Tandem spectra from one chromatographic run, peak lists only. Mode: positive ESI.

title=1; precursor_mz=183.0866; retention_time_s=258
115.0533=100.0
142.0642=12.6
168.0682=12.4
116.0556=10.1
171.0918=6.9
118.0646=5.5
140.0491=5.1
141.0559=5.1
181.0759=3.6
156.0805=3.5
154.0650=2.9
167.0612=2.7
145.0751=2.6
129.0693=2.4

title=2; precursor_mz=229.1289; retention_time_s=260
214.1094=100.0
105.0688=69.1
185.1183=44.7
156.0798=44.0
185.0701=42.8
184.1118=40.1
103.0522=39.8
172.0987=34.6
212.1306=33.5
130.0630=32.5
117.0690=31.7
144.0801=31.4
183.0927=31.3
200.1059=30.4

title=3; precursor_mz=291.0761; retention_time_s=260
211.1440=100.0
146.0598=14.7
212.1472=14.2
114.0900=12.0
138.1270=8.6
183.1487=8.2
116.0160=7.2
98.0587=6.7
142.0686=6.0
245.0965=5.7
174.0553=5.3
110.0703=4.3
154.0728=3.4
128.0486=3.1

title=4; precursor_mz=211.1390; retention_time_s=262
98.0589=100.0
114.0905=90.4
138.1270=63.5
154.0732=46.7
183.1491=32.4
127.0859=12.8
155.1538=11.3
153.0656=9.2
110.0592=8.6
166.1225=8.0
194.1176=7.1
139.1302=7.1
115.0936=7.0
99.0625=6.3

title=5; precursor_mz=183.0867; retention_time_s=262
115.0536=100.0
168.0678=21.0
142.0640=15.0
116.0564=8.7
141.0572=6.2
140.0492=4.6
154.0652=4.6
167.0617=3.8
129.0681=3.3
181.0777=2.8
156.0798=2.7
155.0717=2.2
143.0696=2.0

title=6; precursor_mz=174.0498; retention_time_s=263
130.0646=100.0
128.0486=58.1
132.0440=48.9
118.0644=46.2
104.0486=25.9
103.0529=20.6
117.0564=17.1
146.0596=15.2
131.0681=8.3
105.0441=6.9
133.0462=5.8
101.0381=5.1
129.0477=4.3
119.0669=3.6

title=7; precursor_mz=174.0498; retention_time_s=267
130.0646=100.0
128.0489=72.1
132.0437=67.6
118.0643=53.7
104.0486=28.1
117.0564=21.6
103.0531=20.5
146.0597=17.5
131.0672=9.8
129.0471=9.0
119.0671=7.0
101.0377=5.3
105.0450=5.3
133.0468=4.7

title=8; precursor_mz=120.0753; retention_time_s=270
103.0527=100.0
105.0436=29.4
102.0461=18.0
95.0474=8.5
96.0508=6.1

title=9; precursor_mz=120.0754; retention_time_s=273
103.0533=100.0
105.0426=27.4
102.0454=23.7
120.0794=18.7
104.0565=5.5
95.0513=4.3
118.0651=4.3
95.0825=4.1
106.0476=3.6
110.9440=3.6
102.9829=3.0

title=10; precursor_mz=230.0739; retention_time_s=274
130.0649=100.0
120.0798=75.8
181.0964=42.7
226.0866=37.9
125.0707=37.2
97.9896=32.8
171.0562=29.3
138.0878=28.3
184.1323=24.2
103.0528=23.9
110.0933=23.2
129.0711=22.9
128.0668=22.2
117.0547=20.8

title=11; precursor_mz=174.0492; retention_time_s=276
132.0439=100.0
128.0485=95.3
118.0644=53.3
104.0485=36.7
117.0567=23.7
146.0596=22.4
129.0453=14.4
133.0463=9.8
130.0649=7.3
101.0369=6.8
105.0464=3.8
119.0676=3.7
103.0535=3.6
105.0334=3.0

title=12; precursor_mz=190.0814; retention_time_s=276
120.0798=100.0
103.0528=39.9
144.0448=21.4
128.0487=16.7
146.0600=14.8
145.0503=13.9
160.0748=10.8
116.0484=9.4
117.0577=8.1
118.0650=7.7
188.0689=6.8
130.0650=6.3
142.0642=5.6
147.0631=5.2

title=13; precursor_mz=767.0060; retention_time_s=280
765.3387=100.0
767.0126=59.7
650.2769=24.0
213.1230=22.2
390.2131=20.4
288.1196=14.7
534.2913=13.6
159.0773=8.9
187.0712=8.0
489.2454=7.8
556.2731=7.6
651.2789=7.5
270.1094=7.0
509.1992=6.3

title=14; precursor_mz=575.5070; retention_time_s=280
159.0758=100.0
330.2031=85.1
187.0715=74.1
571.0106=69.3
213.1234=69.2
575.5127=68.2
570.7589=63.5
571.2573=48.5
187.1446=47.6
116.0705=35.0
288.1197=28.7
572.2508=28.2
573.2518=25.3
571.5101=24.0

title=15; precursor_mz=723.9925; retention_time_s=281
213.1231=100.0
230.1133=85.0
534.2930=44.5
723.9988=35.9
360.1923=22.7
535.2958=19.5
721.3074=16.2
245.1266=16.1
116.0709=14.5
231.1138=13.4
326.2062=13.1
361.1951=12.7
512.2288=12.7
722.4034=12.7

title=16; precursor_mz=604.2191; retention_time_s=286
213.1234=100.0
296.1968=58.8
197.1284=52.8
395.2653=32.2
229.0973=27.9
169.1336=24.6
184.0759=11.9
367.2701=9.1
214.1266=8.8
297.2000=8.3
116.0701=7.4
396.2676=6.8
198.1316=5.6
312.1916=4.4

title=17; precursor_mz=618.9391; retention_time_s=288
213.1241=100.0
372.1925=99.0
373.1975=34.2
116.0696=30.0
375.6716=22.4
257.1273=21.1
360.1935=16.6
617.2955=16.1
534.2932=14.6
374.1729=14.0
214.1270=13.5
166.0857=12.4
230.1128=12.1
245.1290=11.7

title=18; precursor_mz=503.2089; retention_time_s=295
229.0974=100.0
184.0756=51.9
183.0920=12.8
230.1007=11.3
130.0646=8.6
188.0710=6.8
503.2146=6.6
185.0793=6.4
213.1227=6.3
116.0697=5.0
328.1643=4.4
283.1428=4.3
156.0802=3.5
257.0925=3.5

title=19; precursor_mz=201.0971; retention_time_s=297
130.0645=100.0
98.0593=86.6
118.0657=74.2
144.0428=52.7
128.0601=50.5
154.0697=50.0
124.1116=46.8
100.0737=45.7
117.0696=39.8
115.0535=39.3
103.0537=38.7
159.0556=35.5
132.0830=31.7
157.0756=29.0

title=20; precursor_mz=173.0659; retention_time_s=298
132.0441=100.0
128.0495=61.4
118.0641=57.4
117.0565=41.9
146.0594=41.9
104.0487=34.1
103.0534=21.2
129.0449=17.3
165.0703=10.4
130.0647=9.6
133.0489=9.5
105.0341=8.9
131.0582=8.2
155.0591=7.5

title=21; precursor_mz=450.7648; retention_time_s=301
149.0739=100.0
173.0709=97.0
110.0703=79.7
116.0700=70.5
212.1030=56.8
394.2284=36.8
183.1484=23.1
261.1282=22.3
211.1447=21.6
253.1309=21.2
145.0748=18.5
213.1244=17.2
174.0737=16.6
192.1011=16.6

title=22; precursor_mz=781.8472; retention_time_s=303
213.1234=100.0
438.1501=96.3
116.0706=79.2
551.2361=77.4
230.1144=75.5
670.3405=66.3
668.3135=58.0
234.1073=56.2
564.2076=44.2
466.2301=41.7
671.3433=39.5
757.3667=37.8
650.3002=35.1
552.2397=30.9

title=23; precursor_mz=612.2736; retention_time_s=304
159.0764=100.0
612.2796=77.1
213.1234=66.0
187.0712=51.5
607.7766=46.2
607.5258=42.9
608.0283=40.7
608.3835=33.6
187.1446=32.1
214.1260=19.8
215.1393=19.3
116.0698=19.0
288.1190=18.9
608.2793=18.8

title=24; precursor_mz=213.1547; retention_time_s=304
140.1425=100.0
130.0641=42.9
144.0446=26.0
113.0334=21.2
100.0742=20.9
160.0215=18.9
98.0592=18.1
116.0499=17.6
128.0500=15.9
132.0445=15.5
114.0901=14.8
157.0606=14.7
188.0153=13.9
142.0528=12.6

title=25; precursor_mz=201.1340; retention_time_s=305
158.0843=100.0
118.0649=43.3
157.0760=21.2
159.0876=15.5
117.0565=11.6
119.0660=8.5
98.0590=8.4
95.0591=8.4
104.0484=7.4
115.0543=6.5
128.0601=6.0
154.0703=5.5
197.1336=4.0
130.0661=3.7

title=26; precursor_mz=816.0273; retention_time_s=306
816.0345=100.0
534.2940=52.6
230.1140=52.1
213.1227=50.6
556.2722=33.5
535.2974=20.5
116.0699=17.7
288.1178=17.2
433.1511=16.9
557.2755=10.5
110.0694=10.3
244.1288=9.5
328.2241=9.1
187.0731=8.6

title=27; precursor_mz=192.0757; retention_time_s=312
98.0574=100.0
116.0485=100.0
154.0721=88.1
130.0652=76.3
124.1119=72.5
106.0275=70.6
128.0501=58.1
146.0593=55.6
144.0419=54.4
120.0796=51.3
135.0430=50.6
107.0092=49.4
107.0461=48.8
136.1013=45.6

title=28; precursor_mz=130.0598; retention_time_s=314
103.0529=100.0
105.0444=43.1
128.0463=42.6
104.0553=24.1
95.0558=17.4
112.9543=13.3
102.0442=11.3
106.0487=9.7
126.0506=9.2
116.0495=8.2
126.0317=7.7
117.0563=6.2
109.1396=5.1
96.0876=4.1

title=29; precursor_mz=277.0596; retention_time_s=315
132.0105=100.0
192.0930=64.9
220.0882=64.9
191.0857=38.7
130.0646=33.3
203.0848=26.0
118.0642=25.4
104.0153=20.1
117.0569=19.0
114.0003=17.4
249.0692=17.1
160.0224=13.9
202.0785=13.6
162.0370=13.2

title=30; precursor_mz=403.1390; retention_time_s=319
144.0438=100.0
332.1065=84.0
143.0598=37.9
128.0706=30.1
403.1432=22.3
258.0588=19.1
116.0696=18.1
286.1018=13.9
333.1084=13.7
211.0628=13.3
252.1137=12.8
145.0474=12.2
130.0851=11.3
298.1193=11.0

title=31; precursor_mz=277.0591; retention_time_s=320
132.0108=100.0
220.0884=71.5
192.0933=68.4
191.0858=39.4
130.0647=24.2
117.0560=23.6
118.0639=22.7
104.0157=20.0
203.0862=19.4
202.0777=18.2
114.0005=17.3
249.0700=15.7
162.0381=15.5
205.1008=11.2

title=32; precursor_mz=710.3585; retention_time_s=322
213.1228=100.0
116.0698=29.9
274.0917=28.2
204.0860=20.7
126.0549=14.4
186.0757=13.9
214.1263=11.6
292.1039=9.1
138.0546=7.3
230.1141=7.1
200.1398=6.6
312.1911=6.4
211.1436=6.1
183.1502=6.1

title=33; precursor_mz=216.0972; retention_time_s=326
105.0326=100.0
128.0602=19.8
199.0756=17.9
191.0849=15.3
171.0802=12.8
130.0641=11.7
155.0856=9.1
153.0695=8.3
192.0925=8.3
129.0664=8.3
115.0536=8.1
127.0543=7.0
106.0348=6.3
159.0814=5.8

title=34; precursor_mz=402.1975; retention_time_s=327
146.0262=100.0
116.0692=80.0
144.0440=37.9
287.0305=29.1
259.1116=24.3
336.1723=22.9
309.1599=22.4
213.1244=21.2
130.0844=17.3
100.0217=17.0
130.0631=15.5
339.1689=15.3
400.1880=12.8
164.1076=12.6

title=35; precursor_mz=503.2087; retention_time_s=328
229.0972=100.0
184.0757=44.4
230.1005=12.9
183.0917=12.2
130.0646=8.7
185.0789=6.0
188.0706=5.5
116.0698=5.0
503.2141=4.3
283.1435=3.8
257.0927=3.5
146.0602=2.9
328.1654=2.8
199.1074=2.7

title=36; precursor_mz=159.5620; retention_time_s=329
116.0491=100.0
144.0429=89.9
118.0639=81.1
103.0523=61.5
117.0573=58.0
115.0530=54.4
130.0638=50.3
148.0205=43.2
145.0476=33.1
142.0518=32.5
128.0614=30.2
107.0597=26.0
105.0679=23.1
120.0019=21.3

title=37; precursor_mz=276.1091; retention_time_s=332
120.0799=100.0
220.0883=47.2
192.0936=33.1
276.1122=32.5
191.0847=29.5
130.0860=26.6
103.0533=22.5
129.1021=21.8
202.0784=16.6
203.0854=16.4
147.1119=14.3
205.1015=10.8
155.0635=9.7
130.0638=8.9

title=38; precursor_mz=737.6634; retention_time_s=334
723.0076=100.0
723.3423=92.5
722.6731=83.9
723.6751=51.1
737.6717=38.6
255.1344=27.9
116.0700=21.1
227.1385=17.9
356.1803=16.8
724.0090=16.4
213.1237=15.9
315.2041=15.0
230.1146=14.7
717.0071=10.7

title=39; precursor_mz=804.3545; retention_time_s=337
227.1383=100.0
255.1344=72.7
356.1820=55.3
129.1012=54.0
213.1225=50.5
789.6973=48.0
116.0700=35.9
230.1145=30.7
790.3624=29.0
789.3669=28.3
515.2823=28.0
187.1437=26.6
200.1388=25.1
790.0323=24.8

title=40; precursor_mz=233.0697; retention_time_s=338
130.0648=100.0
116.0154=50.5
118.0642=40.1
205.0786=32.8
145.0743=32.5
117.0564=28.0
128.0494=26.3
129.0575=21.4
215.0632=21.4
146.0742=18.9
144.0456=18.5
162.0375=18.4
160.0218=12.5
116.0485=11.3

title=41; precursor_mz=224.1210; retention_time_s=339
182.0844=100.0
191.0874=26.1
183.0919=15.7
130.0630=13.7
181.0764=12.4
195.0891=12.4
155.0588=11.8
140.0466=10.7
95.0238=10.4
121.0445=10.0
116.0475=9.8
192.0878=9.6
189.0701=9.4
145.0654=9.2

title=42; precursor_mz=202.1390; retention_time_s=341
132.1001=100.0
160.0200=42.5
154.1221=41.5
130.0662=40.8
127.0536=34.0
98.0602=31.0
157.0751=29.2
156.1021=28.6
143.0716=25.5
133.1052=23.5
117.0570=21.1
158.0846=20.4
116.0463=19.7
190.0769=17.7

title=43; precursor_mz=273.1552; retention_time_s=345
156.0677=100.0
155.0634=74.7
189.0485=44.2
145.0762=34.4
130.0646=30.4
128.0521=30.2
118.0637=28.0
210.1276=21.4
162.0371=19.8
157.0705=19.7
144.0789=17.1
129.0556=13.6
144.0443=13.2
169.0878=12.4

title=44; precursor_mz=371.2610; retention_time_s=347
143.1172=100.0
171.1127=45.8
260.1964=39.6
185.1646=38.0
147.1122=35.3
213.1601=33.6
120.0800=26.1
116.0699=25.0
371.2651=21.7
130.0852=17.2
129.1015=15.3
359.2651=13.6
233.1642=13.2
114.0907=10.2

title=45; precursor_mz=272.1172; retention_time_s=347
155.0630=100.0
156.0678=82.7
189.0478=55.2
128.0518=32.6
145.0758=29.1
130.0655=19.9
118.0644=18.9
162.0367=17.5
157.0693=11.3
144.0449=10.5
190.0495=9.1
129.0556=8.6
182.0957=8.6
183.1018=7.6

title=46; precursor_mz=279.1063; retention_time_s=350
220.0885=100.0
192.0930=99.1
191.0852=46.5
203.0852=25.9
205.1005=18.0
202.0769=17.7
279.1094=16.7
221.0915=13.1
193.0961=12.5
115.0536=11.7
204.0930=9.5
219.0805=7.9
190.0769=6.9
235.1111=6.6

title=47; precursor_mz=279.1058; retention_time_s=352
192.0935=100.0
220.0881=92.1
191.0853=62.8
203.0849=25.3
202.0775=23.1
193.0972=13.0
221.0913=12.6
205.1011=11.5
219.0812=9.1
279.1095=8.9
190.0758=8.2
204.0924=6.6
115.0540=6.4
235.1118=5.1

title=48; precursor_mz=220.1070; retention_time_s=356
192.0919=100.0
191.0854=94.4
130.0642=51.9
134.9570=45.5
132.0418=29.9
197.1063=26.5
144.0440=25.4
120.0795=23.1
168.0797=22.4
143.0706=21.6
132.0787=21.3
174.0923=21.3
119.0480=19.8
146.0594=19.8

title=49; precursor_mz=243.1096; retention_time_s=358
197.1084=100.0
220.1129=47.1
234.1028=42.7
239.0528=34.0
240.0591=33.2
154.0732=27.6
183.0917=25.0
229.0652=24.4
120.0795=22.6
228.0586=22.3
181.0759=18.8
103.0537=18.5
235.1091=18.0
182.0844=15.1

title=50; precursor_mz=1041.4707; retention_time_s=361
388.1827=100.0
110.0709=33.6
389.1869=21.0
498.2332=12.8
961.9405=12.0
962.9450=11.2
291.1302=11.1
185.0912=10.6
267.1089=10.0
204.0967=9.7
226.1186=9.5
314.1346=9.5
811.3538=8.1
962.4432=8.0

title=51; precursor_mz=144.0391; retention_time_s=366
116.0484=100.0
118.0639=18.1
117.0528=16.2
103.0550=5.2
95.0462=4.5
115.0531=3.7
134.9238=3.4
131.0534=3.0
120.0672=2.8
137.0101=2.6
118.9945=2.4

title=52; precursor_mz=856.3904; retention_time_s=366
441.2973=100.0
644.2875=87.0
331.1613=83.0
645.2896=32.7
213.1245=28.0
230.1153=21.3
442.2984=19.9
314.1364=16.6
116.0692=14.7
226.1187=14.4
326.2099=11.2
231.1180=10.9
203.1039=9.7
332.1684=9.6

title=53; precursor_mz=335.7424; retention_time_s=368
171.1492=100.0
260.1968=88.7
147.1121=68.9
185.1647=64.8
213.1596=55.6
199.1441=39.0
129.1020=37.0
130.0856=30.6
172.1522=11.7
261.2005=11.2
312.2285=11.2
242.1867=8.8
214.1631=7.2
148.1155=5.4

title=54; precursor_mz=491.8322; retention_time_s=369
491.8372=100.0
185.1282=46.1
388.2554=19.8
284.1964=16.8
256.2020=14.2
275.1715=11.4
383.2655=10.5
213.1595=9.8
487.3225=8.1
355.2696=7.4
258.1448=6.8
257.1606=6.7
143.1174=6.2
147.1123=5.8

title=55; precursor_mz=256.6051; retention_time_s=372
143.0607=100.0
210.1279=89.1
188.0809=68.9
134.9553=43.0
130.0643=37.6
181.0889=32.2
195.1017=30.8
194.0971=26.7
129.0674=25.6
115.0540=25.3
155.0820=24.3
194.0628=24.3
141.0697=22.9
180.0805=19.9

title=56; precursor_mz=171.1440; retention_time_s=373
160.0221=100.0
118.0637=58.3
146.0615=49.1
145.0777=33.7
161.0301=31.9
143.0727=29.4
104.0477=27.0
117.0694=27.0
122.0934=27.0
132.1021=23.9
95.0239=22.1
104.0632=22.1
127.0392=22.1
157.0466=22.1

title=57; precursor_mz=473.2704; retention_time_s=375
473.2764=100.0
256.1296=60.0
376.2221=48.6
120.0795=44.6
217.1325=37.0
245.1276=36.1
279.1706=33.9
228.1338=32.9
116.0691=28.6
157.0607=27.2
388.2550=27.2
258.1441=26.4
388.2029=26.2
257.1625=25.2

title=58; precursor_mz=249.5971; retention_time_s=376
104.0520=100.0
164.0731=57.4
117.0364=32.9
147.0456=28.3
200.1284=25.6
149.0700=21.7
205.1327=21.7
137.0707=19.7
123.0895=17.7
221.1655=16.8
200.1104=14.8
128.1057=13.2
130.0661=12.6
246.1988=12.3

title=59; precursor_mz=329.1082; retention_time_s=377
144.0438=100.0
130.0648=89.5
237.2339=73.6
174.0561=50.2
188.1122=47.9
104.0514=47.6
225.1136=46.8
142.0663=44.9
116.0694=41.1
157.0745=35.5
130.0855=34.7
146.0607=34.7
143.0608=28.7
158.0611=28.3

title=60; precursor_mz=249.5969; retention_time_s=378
104.0515=100.0
164.0745=46.0
147.0473=30.6
200.1289=25.5
165.0768=9.2
188.1106=6.6
105.0547=6.4
128.1068=6.2
116.0701=6.0
140.1067=5.8
120.0802=5.5
159.0943=4.8
132.1012=4.2
232.1319=4.2

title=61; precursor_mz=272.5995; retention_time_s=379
250.1034=100.0
227.1035=97.1
191.0644=68.0
130.0641=62.1
188.0822=53.3
144.0435=49.7
218.0826=47.7
174.0693=32.3
177.0465=29.4
183.0452=26.8
116.0496=25.8
173.0713=25.5
143.0582=25.2
192.0665=25.2

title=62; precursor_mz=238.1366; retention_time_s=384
167.0609=100.0
211.0874=82.0
118.0661=64.5
146.0588=30.4
115.0522=26.8
120.0432=25.8
162.9720=25.8
169.0771=24.2
140.0495=23.7
105.0739=22.2
132.0453=22.2
154.0652=22.2
194.1217=22.2
117.0546=21.7

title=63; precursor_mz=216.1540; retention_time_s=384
191.0847=100.0
192.0921=37.0
132.1011=30.3
167.0596=24.6
190.0778=17.9
118.0642=16.8
134.9553=15.8
143.0594=13.2
185.0701=13.0
174.0523=12.7
114.0156=12.2
140.0502=12.2
115.0528=11.7
168.0641=11.7

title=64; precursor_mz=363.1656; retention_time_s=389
144.0442=100.0
134.0264=68.3
130.0638=57.1
189.1024=37.7
234.0910=37.4
160.0219=37.2
130.0837=28.4
263.0821=27.3
220.0895=24.9
182.0291=24.0
195.0901=23.5
318.1503=21.9
168.0807=21.6
236.1078=21.6

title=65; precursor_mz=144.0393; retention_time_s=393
116.0478=100.0
144.0432=23.5
117.0571=20.3
132.0702=16.3
118.0653=13.5
108.9671=11.2
104.0585=9.6
100.9958=8.0
102.0445=7.6
116.9092=6.4
130.0281=6.4
139.0626=6.0
119.0666=5.6
103.9543=4.8

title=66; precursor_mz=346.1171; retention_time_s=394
300.1168=100.0
346.1220=65.3
144.0441=23.1
190.0311=19.2
162.0369=16.4
143.0595=14.0
301.1200=13.6
252.1129=7.6
118.0664=7.1
243.0578=5.6
302.1137=5.1
142.0523=4.8
160.0608=4.3
191.0349=4.3

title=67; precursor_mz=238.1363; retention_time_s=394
109.0739=100.0
117.0565=54.7
118.0597=45.2
105.0697=41.6
143.0592=37.5
179.1518=37.5
105.0317=34.4
123.0911=30.3
128.0490=29.0
190.0294=28.5
149.0271=25.3
235.2157=25.3
120.0445=21.7
181.0880=20.8

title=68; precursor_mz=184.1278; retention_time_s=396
115.0535=100.0
97.9677=44.1
142.0650=38.5
144.0822=15.4
116.0508=14.8
141.0555=14.2
128.9390=13.9
170.0698=12.4
118.0646=11.8
100.9332=11.5
118.9422=11.2
156.1367=11.2
122.0844=10.9
96.0421=10.4

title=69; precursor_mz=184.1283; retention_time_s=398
97.9678=100.0
115.0538=49.5
116.0554=47.3
126.9672=31.2
142.0607=29.0
170.0614=28.5
107.0578=24.7
113.9631=22.6
102.0896=17.7
128.9609=17.7
152.0858=17.7
128.9365=17.2
133.0643=17.2
135.0900=17.2

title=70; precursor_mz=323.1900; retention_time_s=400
116.9662=100.0
130.0637=76.6
134.9783=75.2
120.0800=72.4
162.0404=64.2
228.1013=56.5
166.0868=51.7
203.0420=51.7
152.9484=47.6
307.1060=43.5
246.1118=42.7
157.0518=41.4
137.9227=38.6
146.1156=38.6

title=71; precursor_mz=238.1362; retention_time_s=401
128.0471=100.0
190.0317=68.6
119.0670=57.5
105.0686=52.3
119.0488=51.6
142.0413=42.5
219.0801=31.4
191.0854=30.1
117.0575=29.4
194.0940=29.4
152.1303=28.8
120.0452=28.1
204.0891=27.4
165.9299=25.5

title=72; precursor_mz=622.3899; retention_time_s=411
622.3940=100.0
213.1232=92.0
233.1647=28.7
492.3193=22.5
120.0805=21.2
388.2548=17.7
275.1718=16.4
261.1591=12.0
492.8205=11.5
312.1908=11.0
214.1266=8.4
548.8555=8.1
147.1129=7.5
116.0698=6.6

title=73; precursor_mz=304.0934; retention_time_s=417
159.0554=100.0
144.0441=86.2
134.9554=74.8
227.1245=67.6
105.0692=61.9
136.9745=51.0
144.0796=41.4
130.0649=37.6
142.0643=32.9
105.0320=27.6
109.0632=24.8
201.0463=24.3
264.1172=22.9
157.0775=22.4

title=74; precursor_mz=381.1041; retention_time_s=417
144.0437=100.0
145.0746=66.7
363.0976=37.5
217.0626=24.7
291.1119=24.7
335.1030=24.5
156.0425=23.8
118.0643=22.5
146.0600=21.6
218.0451=20.6
162.0377=18.1
123.0773=16.6
218.0959=15.8
245.1075=14.1

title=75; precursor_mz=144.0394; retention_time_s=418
116.0490=100.0
118.0636=20.2
117.0539=17.6
119.9302=13.4
134.9192=13.0
104.0490=10.1
105.0673=9.8
115.9763=9.8
144.0431=8.5
128.0466=8.1
131.0600=8.1
117.0706=7.2
110.9809=6.5
132.0665=6.5

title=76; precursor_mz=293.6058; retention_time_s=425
291.1861=100.0
248.0964=53.8
142.0313=45.8
271.1087=27.0
243.0917=25.0
248.1294=25.0
130.0644=21.7
289.0980=17.9
213.1386=15.7
271.0879=14.1
169.0752=12.2
103.0538=12.0
114.0369=9.7
170.0838=9.2

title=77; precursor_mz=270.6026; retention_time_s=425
212.1073=100.0
100.0748=58.0
115.0518=40.6
197.1284=35.0
130.0655=30.7
184.0764=30.4
141.0677=29.3
210.1022=29.0
95.0846=26.9
143.0601=26.5
224.1156=25.8
213.1392=24.0
150.9996=22.6
156.0824=18.7

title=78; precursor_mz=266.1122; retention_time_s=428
191.0851=100.0
115.0530=93.8
247.0770=56.3
203.0858=49.5
220.0894=39.4
167.0589=38.4
192.0929=38.1
193.0985=34.5
248.0798=32.6
202.0786=30.6
97.9678=30.3
105.0346=25.4
110.0708=23.4
231.0897=23.4

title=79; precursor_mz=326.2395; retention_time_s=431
116.0701=100.0
134.9767=56.3
175.0331=43.9
283.0621=31.2
252.1577=29.6
152.9451=25.8
98.0587=21.0
218.1389=18.2
138.1297=17.8
184.1341=17.8
126.0935=16.9
130.0850=16.2
222.1275=15.9
137.0272=14.3

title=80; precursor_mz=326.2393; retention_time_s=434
252.1570=100.0
152.9442=25.2
134.9760=24.7
116.9687=22.7
143.0368=22.7
118.9841=22.2
253.1595=14.6
131.0828=13.8
125.0290=13.6
123.0104=13.1
98.9842=12.6
175.0316=12.6
203.0439=12.3
126.0543=11.1

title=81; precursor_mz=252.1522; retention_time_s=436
105.0320=100.0
143.0607=29.4
252.1545=23.1
235.0760=21.7
220.0888=17.2
203.0841=16.3
130.0645=14.9
134.9779=13.5
115.0531=12.8
233.0692=12.1
207.0957=11.4
179.0832=10.7
144.0608=10.5
103.0532=10.0

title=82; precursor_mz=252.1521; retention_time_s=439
128.1068=100.0
134.9551=78.7
115.0524=74.5
120.0811=67.0
203.0874=63.8
116.9672=57.4
137.0709=57.4
157.0469=57.4
176.0687=56.4
145.0999=55.3
105.0318=46.8
129.0319=41.5
197.0160=41.5
207.1520=41.5

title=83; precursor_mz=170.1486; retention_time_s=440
132.0428=100.0
128.0485=93.5
118.0636=81.1
104.0491=50.9
117.0575=40.8
146.0602=28.4
98.0925=27.8
100.0486=24.9
130.0651=24.3
139.0004=23.1
118.9771=22.5
116.9868=20.1
107.9480=19.5
120.0793=18.3

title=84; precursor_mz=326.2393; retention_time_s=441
252.1566=100.0
253.1605=9.6
144.0431=8.8
247.1210=8.3
170.1535=8.2
116.9664=8.1
130.0664=7.6
134.9784=7.6
253.1079=7.0
95.0844=5.7
152.9440=5.5
285.1181=5.5
114.0891=5.0
176.0525=4.8

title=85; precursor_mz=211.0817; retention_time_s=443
98.0589=100.0
154.0725=38.0
114.0907=32.5
169.0748=30.0
211.0857=26.9
183.1489=24.2
115.0550=16.7
138.1266=15.7
193.0762=15.2
140.0500=15.1
167.0612=13.8
120.0812=11.4
125.0451=11.2
155.1543=10.3

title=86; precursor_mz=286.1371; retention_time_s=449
120.0799=100.0
211.1425=54.3
192.0934=44.9
129.1007=42.3
221.0943=39.6
193.0957=35.8
241.0978=34.7
222.0941=33.6
269.1282=32.4
112.0380=31.7
196.1114=27.5
137.0839=27.2
122.0216=25.7
191.0865=25.7

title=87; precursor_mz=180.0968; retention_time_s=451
120.0802=100.0
103.0531=77.5
101.0017=10.8
121.0652=8.0
104.0552=7.6
121.0815=7.5
115.0531=5.6
135.0893=5.5
126.9626=4.2
101.9512=4.1
113.9629=4.0
105.0445=3.9
119.0729=3.7
129.0673=3.3

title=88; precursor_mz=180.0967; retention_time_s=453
120.0799=100.0
103.0533=65.9
101.0015=11.0
121.0820=8.1
135.0910=6.9
97.9685=5.2
121.0646=4.6
115.0535=3.9
103.8974=3.2
137.1088=3.1
113.9624=3.0
97.9918=2.7
104.0560=2.6
110.0958=2.6

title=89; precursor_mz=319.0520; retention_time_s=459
253.0432=100.0
240.0348=86.0
301.0465=49.6
241.0376=17.6
254.0472=15.9
302.0478=12.5
172.0211=11.4
303.0430=6.9
221.0707=6.3
255.0396=4.4
242.0352=3.9
195.0542=3.5
169.0513=3.3
213.0247=2.6

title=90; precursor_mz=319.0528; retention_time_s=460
240.0348=100.0
253.0433=99.0
301.0464=69.8
254.0473=18.9
241.0385=13.9
172.0213=13.6
302.0489=13.1
221.0706=6.3
303.0430=6.1
255.0408=4.7
242.0330=3.9
212.0386=3.1
207.0564=3.1
239.0283=2.9

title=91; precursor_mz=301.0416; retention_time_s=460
253.0429=100.0
144.0437=86.4
240.0338=75.8
134.9550=67.7
172.0216=41.5
220.0883=39.5
254.0438=25.9
241.0382=21.8
103.0531=18.0
226.0188=16.3
192.0908=14.3
117.0682=13.9
190.0821=13.9
150.9544=13.6

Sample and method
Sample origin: Photorhabdus or Xenorhabdus
Acquired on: impact
Preparation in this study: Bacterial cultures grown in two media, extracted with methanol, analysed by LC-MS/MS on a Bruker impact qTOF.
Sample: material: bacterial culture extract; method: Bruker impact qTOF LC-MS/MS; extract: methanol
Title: PhotoXeno Thai screen
